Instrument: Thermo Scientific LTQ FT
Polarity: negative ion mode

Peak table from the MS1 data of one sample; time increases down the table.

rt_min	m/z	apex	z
0.24	207.060	5.7e3	-
1.08	218.962	1.6e4	-
3.69	394.108	1.1e4	-
3.69	264.968	5.3e3	-
4.63	462.084	1.7e4	-
4.66	332.943	2.7e4	-
4.66	322.942	8.6e3	-
4.66	226.966	6.4e3	-
4.68	454.928	2.0e4	1
4.68	568.909	1.7e4	1
4.68	684.888	1.5e4	1
4.68	654.896	1.4e4	-
4.68	682.891	1.4e4	-
4.68	690.046	1.0e4	-
4.68	656.893	9.9e3	-
4.68	648.888	9.6e3	1
4.68	542.910	9.2e3	-
4.68	490.892	7.2e3	-
4.68	376.912	6.2e3	-
4.68	688.855	6.2e3	-
4.68	360.941	5.4e3	-
4.70	562.901	3.0e4	1
4.70	560.905	2.5e4	-
4.70	540.913	1.6e4	-
4.70	683.891	1.5e4	-
4.70	678.881	1.2e4	-
4.70	646.891	8.7e3	-
4.70	770.874	8.6e3	-
4.70	657.894	6.8e3	-
4.70	246.960	4.7e3	-
4.72	446.924	4.0e4	1
4.72	262.930	1.4e4	-
4.72	797.873	6.3e3	-
4.72	378.909	5.1e3	-
4.74	576.065	2.3e4	1
4.74	756.827	1.5e4	1
4.74	774.377	1.0e4	-
4.74	762.871	8.9e3	1
4.74	791.868	8.7e3	-
4.74	798.869	8.2e3	-
4.74	768.880	7.6e3	-
4.74	586.886	5.0e3	-
4.77	676.883	2.8e4	1
4.77	901.857	2.0e4	2
4.77	559.411	1.5e4	-
4.77	450.918	1.2e4	-
4.77	793.863	9.0e3	-
4.77	570.906	8.8e3	-
4.77	647.892	5.3e3	-
4.79	675.888	2.5e4	-
4.79	616.402	2.3e4	-
4.79	561.907	1.7e4	-
4.79	701.890	1.7e4	-
4.79	615.402	1.3e4	-
4.79	932.848	1.3e4	1
4.79	754.829	1.2e4	-
4.79	655.896	1.2e4	-
4.79	760.875	1.1e4	-
4.79	871.810	1.0e4	-
4.79	1015.838	1.0e4	2
4.79	591.902	9.7e3	1
4.79	264.928	9.5e3	-
4.79	1070.827	7.9e3	-
4.79	870.809	7.7e3	-
4.79	843.366	7.2e3	-
4.79	498.942	6.7e3	-
4.79	759.877	5.9e3	-
4.81	959.846	3.5e4	1
4.81	672.892	3.4e4	2
4.81	842.865	3.3e4	-
4.81	958.845	3.2e4	-
4.81	845.364	3.0e4	1
4.81	474.922	2.9e4	1
4.81	702.886	2.8e4	1
4.81	957.847	2.4e4	-
4.81	559.912	2.0e4	2
4.81	816.868	1.9e4	1
4.81	672.392	1.6e4	-
4.81	908.845	1.6e4	-
4.81	909.844	1.5e4	2
4.81	276.954	1.4e4	-
4.81	900.858	1.4e4	2
4.81	786.374	1.3e4	-
4.81	965.838	1.1e4	2
4.81	761.873	1.1e4	-
4.81	755.830	1.1e4	-
4.81	958.346	1.1e4	-
4.81	790.868	1.0e4	-
4.81	814.871	9.9e3	-
4.81	887.856	9.2e3	-
4.81	845.525	7.8e3	-
4.81	706.884	7.8e3	2
4.81	1046.831	7.6e3	-
4.81	565.900	7.6e3	-
4.81	929.855	7.4e3	-
4.81	1024.326	7.0e3	2
4.81	772.873	6.7e3	2
4.81	658.895	6.0e3	-
4.81	771.872	5.6e3	-
4.83	473.927	3.3e4	-
4.83	558.912	3.3e4	-
4.83	700.888	2.2e4	-
4.83	1072.829	2.0e4	1
4.83	858.842	1.7e4	-
4.83	680.881	1.7e4	2
4.83	815.872	1.6e4	-
4.83	617.401	1.5e4	1
4.83	851.853	1.4e4	2
4.83	244.964	1.4e4	-
4.83	959.345	1.3e4	1
4.83	1089.807	1.3e4	-
4.83	956.846	1.3e4	-
4.83	679.881	1.1e4	-
4.83	774.874	1.1e4	-
4.83	716.885	1.0e4	-
4.83	931.852	9.6e3	-
4.83	718.862	8.8e3	-
4.83	426.920	8.2e3	-
4.83	830.368	6.4e3	2
4.83	578.879	6.3e3	-
4.83	772.803	4.7e3	-
4.85	631.881	3.7e4	-
4.85	745.862	3.6e4	-
4.85	158.979	3.6e4	-
4.85	632.877	3.5e4	1
4.85	746.859	3.5e4	1
4.85	860.841	2.8e4	1
4.85	730.383	2.6e4	-
4.85	786.874	2.3e4	2
4.85	731.382	2.3e4	1
4.85	390.935	2.2e4	-
4.85	737.872	1.8e4	2
4.85	729.383	1.6e4	-
4.85	859.843	1.6e4	-
4.85	558.412	1.6e4	-
4.85	794.862	1.4e4	2
4.85	1023.825	1.3e4	1
4.85	973.824	1.2e4	-
4.85	1071.830	1.2e4	-
4.85	646.857	1.1e4	-
4.85	623.391	1.0e4	2
4.85	888.857	8.9e3	2
4.85	930.852	8.6e3	-
4.85	736.871	8.5e3	2
4.85	557.911	8.3e3	-
4.85	671.891	7.7e3	-
4.85	972.827	7.5e3	-
4.85	707.885	6.7e3	-
4.85	794.362	6.6e3	-
4.85	358.945	6.5e3	-
4.85	1081.822	6.0e3	-
4.87	602.884	2.8e4	1
4.87	974.822	1.6e4	1
4.87	532.876	1.4e4	-
4.87	966.835	1.3e4	2
4.87	909.347	1.1e4	-
4.87	911.849	9.5e3	1
4.87	566.900	9.4e3	-
4.87	962.844	9.2e3	-
4.87	520.891	9.2e3	-
4.87	907.847	8.1e3	-
4.87	691.867	7.2e3	-
4.89	683.892	8.6e3	-
4.89	690.865	8.0e3	-
4.89	768.878	5.7e3	-
4.89	290.934	5.6e3	-
4.91	542.910	8.2e3	-
4.91	541.914	7.8e3	-
4.91	698.866	7.4e3	-
4.91	576.882	7.1e3	-
4.91	692.861	7.0e3	-
4.91	376.911	5.0e3	-
4.93	504.898	6.3e3	-
4.93	470.905	5.2e3	-
4.96	340.947	1.5e4	-
4.99	332.943	2.6e4	1
4.99	462.084	1.5e4	1
5.02	400.931	6.5e3	-
5.06	875.329	2.8e4	1
5.06	884.784	1.4e4	2
5.10	803.757	3.0e4	2
5.10	659.397	2.7e4	-
5.10	1145.693	2.5e4	1
5.10	259.079	2.1e4	-
5.10	996.351	2.0e4	2
5.10	394.109	1.0e4	-
5.10	327.066	8.1e3	-
5.10	275.056	5.3e3	-
5.13	690.249	2.7e4	1
5.13	348.103	2.6e4	1
5.13	218.962	2.4e4	-
5.13	220.959	1.6e4	-
5.13	894.811	1.5e4	2
5.13	824.270	7.8e3	-
5.13	286.950	7.7e3	-
5.13	264.968	5.7e3	-
5.13	160.957	5.3e3	-
5.17	421.029	2.7e4	-
5.17	722.730	1.6e4	2
5.20	338.989	1.5e4	-
